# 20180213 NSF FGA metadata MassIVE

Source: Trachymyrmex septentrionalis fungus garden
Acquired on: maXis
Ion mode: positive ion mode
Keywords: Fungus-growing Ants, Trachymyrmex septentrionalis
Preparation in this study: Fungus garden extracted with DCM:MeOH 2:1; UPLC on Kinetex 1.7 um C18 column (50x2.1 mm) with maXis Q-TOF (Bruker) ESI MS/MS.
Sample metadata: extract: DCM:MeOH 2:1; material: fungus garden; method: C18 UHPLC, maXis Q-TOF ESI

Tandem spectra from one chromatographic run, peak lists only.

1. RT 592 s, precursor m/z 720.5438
• [260.131]=10
• [278.136]=12
• [280.149]=12
• [436.255]=12
• [496.296]=9
• [548.387]=10
• [564.432]=10
• [608.426]=27
• [609.414]=18
• [720.547]=100

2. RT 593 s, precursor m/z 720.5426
• [278.136]=29
• [280.151]=21
• [324.142]=22
• [390.258]=18
• [436.283]=19
• [452.289]=25
• [496.281]=95
• [498.260]=17
• [608.407]=100
• [609.426]=36

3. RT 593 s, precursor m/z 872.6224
• [534.258]=8
• [592.362]=7
• [593.234]=8
• [593.271]=10
• [618.324]=7
• [812.565]=18
• [812.641]=9
• [870.608]=10
• [870.714]=7
• [872.621]=100

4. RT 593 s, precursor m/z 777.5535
• [193.081]=11
• [221.069]=14
• [249.069]=18
• [267.084]=57
• [663.432]=13
• [717.531]=13
• [718.536]=12
• [775.533]=24
• [775.664]=17
• [777.543]=100

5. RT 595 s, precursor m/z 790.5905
• [249.041]=10
• [376.176]=22
• [398.092]=10
• [491.330]=10
• [548.403]=12
• [568.344]=9
• [576.410]=10
• [619.426]=9
• [729.531]=14
• [790.596]=100

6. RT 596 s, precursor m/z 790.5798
• [305.145]=10
• [307.153]=8
• [348.185]=18
• [376.175]=12
• [548.390]=11
• [678.457]=15
• [731.529]=9
• [786.566]=17
• [787.581]=8
• [790.579]=100

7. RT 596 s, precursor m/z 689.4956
• [177.023]=4
• [239.054]=4
• [297.281]=4
• [465.248]=15
• [575.204]=5
• [577.371]=34
• [578.379]=21
• [686.481]=9
• [687.543]=5
• [689.489]=100

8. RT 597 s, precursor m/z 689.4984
• [97.102]=5
• [191.180]=3
• [353.118]=4
• [447.223]=3
• [465.244]=11
• [577.370]=22
• [578.345]=8
• [578.403]=5
• [579.389]=4
• [689.497]=100

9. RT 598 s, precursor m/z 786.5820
• [184.078]=6
• [185.074]=6
• [415.171]=8
• [418.050]=6
• [672.436]=10
• [672.473]=5
• [674.477]=13
• [675.477]=12
• [784.580]=18
• [786.586]=100

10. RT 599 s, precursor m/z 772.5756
• [207.139]=28
• [222.154]=20
• [265.143]=15
• [267.140]=15
• [335.214]=45
• [378.273]=18
• [391.279]=80
• [519.379]=21
• [520.384]=18
• [772.572]=100

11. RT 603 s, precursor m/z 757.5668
• [404.171]=5
• [431.278]=8
• [432.236]=22
• [515.364]=6
• [515.413]=19
• [580.400]=6
• [645.442]=19
• [646.425]=6
• [694.527]=6
• [757.559]=100

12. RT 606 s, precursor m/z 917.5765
• [551.268]=100
• [552.267]=37
• [553.286]=19
• [579.264]=15
• [625.270]=15
• [635.179]=14
• [639.279]=17
• [639.308]=27
• [640.304]=15
• [643.249]=16

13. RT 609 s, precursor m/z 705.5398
• [171.113]=75
• [177.128]=79
• [178.039]=78
• [191.098]=77
• [279.198]=79
• [280.072]=98
• [326.186]=73
• [377.302]=100
• [645.162]=74
• [646.521]=96

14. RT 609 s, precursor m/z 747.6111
• [137.118]=21
• [171.116]=15
• [249.143]=16
• [320.284]=16
• [377.330]=22
• [469.151]=15
• [520.307]=17
• [745.475]=18
• [745.513]=18
• [747.613]=100

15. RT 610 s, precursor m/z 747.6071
• [195.019]=13
• [203.184]=17
• [217.119]=12
• [377.325]=15
• [393.304]=12
• [579.312]=14
• [708.322]=13
• [744.847]=13
• [745.581]=13
• [747.615]=100

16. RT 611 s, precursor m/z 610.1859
• [221.091]=49
• [239.098]=46
• [266.999]=61
• [281.055]=34
• [285.016]=38
• [299.073]=28
• [355.071]=100
• [356.078]=26
• [400.989]=29
• [415.040]=24

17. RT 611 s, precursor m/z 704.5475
• [190.124]=26
• [245.117]=24
• [286.142]=60
• [304.156]=70
• [322.169]=100
• [350.165]=35
• [434.291]=37
• [462.301]=35
• [591.399]=19
• [704.540]=70

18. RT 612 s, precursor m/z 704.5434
• [286.150]=89
• [287.145]=31
• [304.152]=49
• [322.150]=75
• [322.171]=78
• [350.161]=53
• [434.302]=59
• [435.307]=46
• [462.282]=88
• [704.549]=100

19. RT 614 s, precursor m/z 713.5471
• [263.968]=4
• [433.201]=6
• [433.307]=100
• [434.078]=5
• [434.311]=27
• [551.243]=4
• [695.523]=5
• [695.567]=4
• [696.556]=5
• [713.546]=63

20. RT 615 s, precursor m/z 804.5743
• [206.913]=54
• [262.253]=52
• [313.127]=100
• [321.869]=52
• [335.236]=72
• [520.415]=56
• [581.313]=57
• [604.448]=72
• [692.466]=68
• [801.626]=61

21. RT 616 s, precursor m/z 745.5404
• [433.303]=100
• [434.309]=30
• [435.286]=14
• [492.323]=24
• [615.393]=19
• [657.447]=55
• [658.456]=13
• [727.520]=13
• [729.531]=17
• [743.539]=14

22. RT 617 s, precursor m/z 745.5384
• [335.226]=15
• [378.329]=13
• [433.307]=100
• [434.309]=41
• [492.332]=19
• [493.332]=14
• [617.463]=15
• [657.443]=34
• [728.531]=13
• [745.536]=19

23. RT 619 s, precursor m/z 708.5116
• [133.098]=20
• [350.152]=20
• [377.320]=29
• [434.286]=26
• [495.267]=45
• [496.268]=25
• [551.331]=88
• [607.379]=100
• [663.475]=80
• [664.490]=39

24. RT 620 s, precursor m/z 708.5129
• [439.200]=21
• [495.262]=84
• [496.262]=32
• [551.326]=89
• [552.329]=39
• [553.334]=10
• [607.388]=100
• [608.392]=37
• [663.450]=67
• [664.458]=30

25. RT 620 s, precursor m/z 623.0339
• [289.939]=14
• [393.970]=31
• [413.981]=24
• [415.978]=15
• [455.988]=25
• [476.008]=14
• [477.993]=40
• [540.010]=100
• [558.024]=36
• [623.036]=86

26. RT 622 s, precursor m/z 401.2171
• [115.958]=19
• [264.103]=26
• [271.104]=13
• [325.656]=16
• [344.650]=14
• [352.682]=100
• [353.182]=48
• [353.677]=94
• [354.178]=16
• [354.676]=22

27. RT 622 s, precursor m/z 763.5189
• [101.071]=100
• [101.095]=12
• [102.129]=9
• [103.082]=8
• [115.962]=8
• [164.001]=7
• [495.291]=7
• [664.328]=18
• [665.322]=7
• [666.339]=8

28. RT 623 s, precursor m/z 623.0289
• [267.944]=20
• [331.949]=32
• [393.972]=36
• [413.983]=23
• [415.977]=23
• [455.959]=17
• [475.999]=28
• [477.991]=60
• [540.010]=100
• [558.016]=56

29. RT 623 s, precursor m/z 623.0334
• [331.959]=17
• [333.958]=14
• [393.976]=30
• [413.963]=15
• [455.991]=28
• [478.000]=23
• [540.007]=90
• [541.023]=17
• [558.026]=46
• [623.037]=100

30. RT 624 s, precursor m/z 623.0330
• [331.966]=15
• [393.953]=20
• [393.977]=19
• [413.966]=16
• [455.992]=25
• [475.985]=20
• [477.995]=22
• [540.004]=100
• [558.022]=29
• [623.024]=71
